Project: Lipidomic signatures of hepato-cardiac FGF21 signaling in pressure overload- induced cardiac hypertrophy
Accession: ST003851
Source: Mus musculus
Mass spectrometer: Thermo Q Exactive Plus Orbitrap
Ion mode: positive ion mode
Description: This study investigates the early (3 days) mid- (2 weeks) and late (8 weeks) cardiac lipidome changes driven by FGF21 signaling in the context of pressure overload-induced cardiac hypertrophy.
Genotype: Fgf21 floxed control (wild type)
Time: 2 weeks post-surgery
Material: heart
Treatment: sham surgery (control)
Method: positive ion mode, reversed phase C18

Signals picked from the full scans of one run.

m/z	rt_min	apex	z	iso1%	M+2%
530.3692	18.69	9.1e4	-	-	-
500.3222	18.69	8.1e4	-	-	-
500.3589	18.69	7.4e4	-	-	-
380.2640	18.70	9.5e4	-	-	-
237.1484	18.70	8.9e4	-	-	-
600.4686	18.70	8.7e4	-	-	-
418.2435	18.70	8.3e4	-	-	-
266.2436	18.72	1.4e5	-	-	-
614.4843	18.72	1.1e5	-	-	-
502.4118	18.73	3.3e5	-	-	-
362.2530	18.73	2.5e5	-	-	-
226.2124	18.73	1.9e5	-	-	-
226.1800	18.73	1.8e5	-	-	-
532.3848	18.73	9.5e4	-	-	-
458.3409	18.73	8.8e4	-	-	-
522.3639	18.73	7.9e4	-	-	-
227.2005	18.73	7.4e4	-	-	-
764.5746	18.74	1.6e6	-	-	-
486.3555	18.74	3.3e5	-	-	-
516.4276	18.74	3.0e5	-	-	-
478.3891	18.74	2.9e5	1	34	-
241.2217	18.74	2.1e5	-	-	-
546.4003	18.74	1.9e5	-	-	-
430.2798	18.74	1.6e5	-	-	-
590.4265	18.74	1.4e5	-	-	-
422.3838	18.74	8.2e4	-	-	-
315.2311	18.76	1.9e5	-	-	-
370.2584	18.76	1.4e5	-	-	-
193.1223	18.76	1.1e5	-	-	-
384.2743	18.76	1.0e5	-	-	-
517.3357	18.76	8.5e4	-	-	-
572.4371	18.78	3.7e5	-	-	-
440.3579	18.78	3.5e5	-	-	-
432.2954	18.78	3.4e5	-	-	-
402.2848	18.78	3.0e5	-	-	-
460.3267	18.78	2.2e5	-	-	-
400.2691	18.78	1.6e5	-	-	-
512.4160	18.78	1.4e5	-	-	-
414.3212	18.78	9.8e4	-	-	-
562.3589	18.78	9.4e4	-	-	-
576.3745	18.78	9.1e4	-	-	-
501.3996	18.78	8.1e4	-	-	-
336.2006	18.78	8.1e4	-	-	-
389.2727	18.78	7.9e4	-	-	-
515.4244	18.79	9.0e5	-	-	-
529.4400	18.79	4.1e5	1	42	-
473.3772	18.79	3.0e5	1	39	-
504.3531	18.79	1.9e5	-	-	-
548.3795	18.79	1.1e5	-	-	-
648.4620	18.79	1.0e5	-	-	-
459.3615	18.79	8.6e4	-	-	-
400.3420	18.79	8.3e4	-	-	-
534.3277	18.79	7.3e4	-	-	-
501.4085	18.80	1.1e6	-	-	-
765.5779	18.80	8.4e5	-	-	-
168.1018	18.80	1.4e5	-	-	-
211.1328	18.80	1.1e5	-	-	-
400.3056	18.80	8.7e4	-	-	-
372.3106	18.80	8.5e4	-	-	-
564.3745	18.80	7.9e4	-	-	-
590.3902	18.80	7.7e4	-	-	-
751.5624	18.82	1.2e6	-	-	-
487.3929	18.82	7.7e5	1	34	-
616.4634	18.82	3.4e5	-	-	-
660.4896	18.82	2.6e5	-	-	-
704.5157	18.82	1.8e5	-	-	-
529.4144	18.82	1.0e5	-	-	-
181.1222	18.82	9.0e4	-	-	-
253.1432	18.82	7.9e4	-	-	-
388.3055	18.82	7.8e4	-	-	-
544.3849	18.82	7.7e4	-	-	-
416.3369	18.82	7.1e4	-	-	-
251.1640	18.82	7.1e4	-	-	-
392.2276	18.82	7.0e4	-	-	-
338.3410	18.83	4.2e5	1	26	-
238.2123	18.83	2.5e5	-	-	-
506.3326	18.83	1.4e5	-	-	-
290.1595	18.83	1.3e5	-	-	-
450.3576	18.83	1.1e5	-	-	-
346.2584	18.83	1.0e5	-	-	-
155.1065	18.83	8.3e4	-	-	-
484.3843	18.85	3.7e5	1	30	-
556.4422	18.85	1.1e5	-	-	-
416.2147	18.85	9.0e4	-	-	-
236.1644	18.85	7.9e4	-	-	-
211.1935	18.86	1.4e6	-	-	-
500.3712	18.86	2.1e5	-	-	-
358.2586	18.86	1.9e5	-	-	-
502.3370	18.86	1.6e5	-	-	-
329.2473	18.86	1.4e5	-	-	-
748.5423	18.86	1.4e5	-	-	-
472.3270	18.86	1.2e5	-	-	-
534.3637	18.86	1.1e5	-	-	-
263.0813	18.86	9.8e4	-	-	-
560.3793	18.86	9.7e4	-	-	-
244.1905	18.86	8.5e4	-	-	-
308.1854	18.86	7.4e4	-	-	-
235.1691	18.86	7.3e4	-	-	-
151.1117	18.86	7.0e4	-	-	-
239.2246	18.88	5.7e5	1	13	-
227.2060	18.88	4.7e5	-	-	-
213.1905	18.88	4.7e5	-	-	-
252.2279	18.88	2.5e5	-	-	-
647.4590	18.88	2.1e5	-	-	-
458.3112	18.88	1.4e5	-	-	-
445.1200	18.88	1.0e5	-	-	-
432.2381	18.88	1.0e5	-	-	-
171.1015	18.88	8.0e4	-	-	-
699.5959	18.88	7.7e4	-	-	-
348.2012	18.88	7.6e4	-	-	-
371.1010	18.88	7.6e4	-	-	-
442.2800	18.88	7.0e4	-	-	-
446.3110	18.89	3.2e5	1	26	-
374.2533	18.89	3.0e5	-	-	-
390.2846	18.89	2.4e5	-	-	-
506.3690	18.89	9.0e4	-	-	-
358.2225	18.89	8.9e4	-	-	-
452.3216	18.89	8.1e4	-	-	-
578.3901	18.89	7.9e4	-	-	-
446.3477	18.89	7.5e4	-	-	-
225.2091	18.90	1.4e6	-	-	-
528.4109	18.90	3.8e5	-	-	-
356.2430	18.90	1.4e5	-	-	-
546.3637	18.90	1.1e5	-	-	-
661.4929	18.90	8.4e4	-	-	-
466.4103	18.90	7.8e4	-	-	-
212.1968	18.92	1.5e5	-	-	-
604.4060	18.92	7.7e4	-	-	-
245.1646	18.94	1.1e5	-	-	-
230.2476	18.95	2.7e5	-	-	-
286.3100	18.95	2.6e5	1	21	-
369.4279	18.95	2.0e5	-	-	-
185.1648	18.95	1.1e5	-	-	-
617.4667	18.95	1.1e5	-	-	-
169.1334	18.95	1.1e5	-	-	-
195.1855	18.95	1.1e5	-	-	-
343.2951	18.95	9.6e4	-	-	-
157.1698	18.95	7.9e4	-	-	-
329.1050	18.95	7.1e4	-	-	-
346.3099	18.97	1.1e6	1	21	-
514.5346	18.97	8.7e5	1	37	-
486.5031	18.97	8.4e5	1	34	-
458.4717	18.97	6.0e5	1	35	-
374.3412	18.97	5.3e5	1	22	-
473.2645	18.97	5.3e5	1	30	-
348.3256	18.97	3.7e5	-	-	-
242.2839	18.97	3.1e5	-	-	-
180.1018	18.97	2.7e5	-	-	-
542.5662	18.97	2.5e5	1	38	-
326.3783	18.97	2.3e5	-	-	-
298.3464	18.97	2.2e5	-	-	-
270.3151	18.97	2.0e5	-	-	-
376.3569	18.97	1.7e5	-	-	-
550.6287	18.97	1.7e5	1	39	-
346.3465	18.97	1.4e5	-	-	-
276.2682	18.97	1.1e5	-	-	-
298.2220	18.97	9.3e4	-	-	-
342.2479	18.97	7.9e4	-	-	-
243.0191	18.97	7.7e4	-	-	-
262.1648	18.97	7.5e4	-	-	-
284.3309	18.99	3.8e5	-	-	-
228.1048	18.99	2.5e5	-	-	-
176.1281	18.99	2.4e5	-	-	-
176.1393	18.99	1.9e5	-	-	-
365.1050	18.99	1.8e5	-	-	-
228.2684	18.99	1.8e5	-	-	-
256.2996	18.99	1.3e5	-	-	-
312.3619	18.99	1.2e5	-	-	-
251.1964	18.99	1.1e5	-	-	-
202.1918	19.00	1.5e6	-	-	-
262.2487	19.00	7.7e5	-	-	-
305.1481	19.00	6.2e5	-	-	-
216.9228	19.00	2.8e5	-	-	-
243.9416	19.00	2.1e5	-	-	-
267.2277	19.00	1.8e5	-	-	-
197.1763	19.00	1.8e5	-	-	-
215.2230	19.00	1.7e5	-	-	-
217.2023	19.00	1.6e5	-	-	-
295.9565	19.00	1.4e5	-	-	-
261.1307	19.00	1.2e5	-	-	-
345.8975	19.00	1.1e5	-	-	-
218.9198	19.00	8.7e4	-	-	-
242.1205	19.00	7.7e4	-	-	-
231.2178	19.04	1.1e6	1	12	-
261.2284	19.04	5.5e5	-	-	-
158.9641	19.04	3.1e5	-	-	-
164.1282	19.04	3.1e5	-	-	-
210.1965	19.04	2.9e5	-	-	-
157.1085	19.04	2.2e5	-	-	-
213.2073	19.04	2.0e5	-	-	-
242.9254	19.04	1.7e5	-	-	-
294.9389	19.04	1.6e5	-	-	-
264.9282	19.04	1.4e5	-	-	-
160.1808	19.04	1.3e5	-	-	-
208.0870	19.04	1.2e5	-	-	-
162.1601	19.04	1.2e5	-	-	-
447.9043	19.04	1.1e5	-	-	-
556.8609	19.04	1.1e5	-	-	-
198.9568	19.04	1.0e5	-	-	-
624.8484	19.04	9.8e4	-	-	-
430.9141	19.06	9.3e5	1	7	-
362.9262	19.06	7.9e5	1	5	-
498.9018	19.06	5.8e5	-	-	-
566.8896	19.06	5.4e5	-	-	-
702.8646	19.06	3.6e5	-	-	-
634.8771	19.06	3.6e5	-	-	-
174.1602	19.06	2.7e5	-	-	-
770.8521	19.06	2.5e5	-	-	-
838.8396	19.06	1.8e5	-	-	-
608.8778	19.06	1.6e5	-	-	-
446.8881	19.06	1.0e5	-	-	-
378.9003	19.06	9.1e4	-	-	-
514.8760	19.06	8.6e4	-	-	-
692.8356	19.06	8.5e4	-	-	-
583.8797	19.06	8.4e4	-	-	-
157.1336	19.06	8.3e4	-	-	-
156.1496	19.06	7.5e4	-	-	-
582.8634	19.06	7.5e4	-	-	-
515.8921	19.06	7.3e4	-	-	-
172.0944	19.07	1.6e5	-	-	-
164.9206	19.07	1.1e5	-	-	-
540.8904	19.07	1.0e5	-	-	-
179.0353	19.07	7.7e4	-	-	-
335.1630	19.12	1.6e5	-	-	-
321.1476	19.12	1.5e5	-	-	-
248.0903	19.12	1.3e5	-	-	-
379.0138	19.12	1.0e5	-	-	-
173.2012	19.14	2.7e5	1	12	-
217.1047	19.15	2.3e5	1	9	-
156.0421	19.23	3.1e5	-	-	-
453.1676	19.32	1.0e5	1	30	-
195.1228	19.59	1.4e5	-	-	-
195.1228	19.75	1.4e5	-	-	-
195.1227	19.85	1.4e5	-	-	-
195.1228	19.91	1.4e5	-	-	-
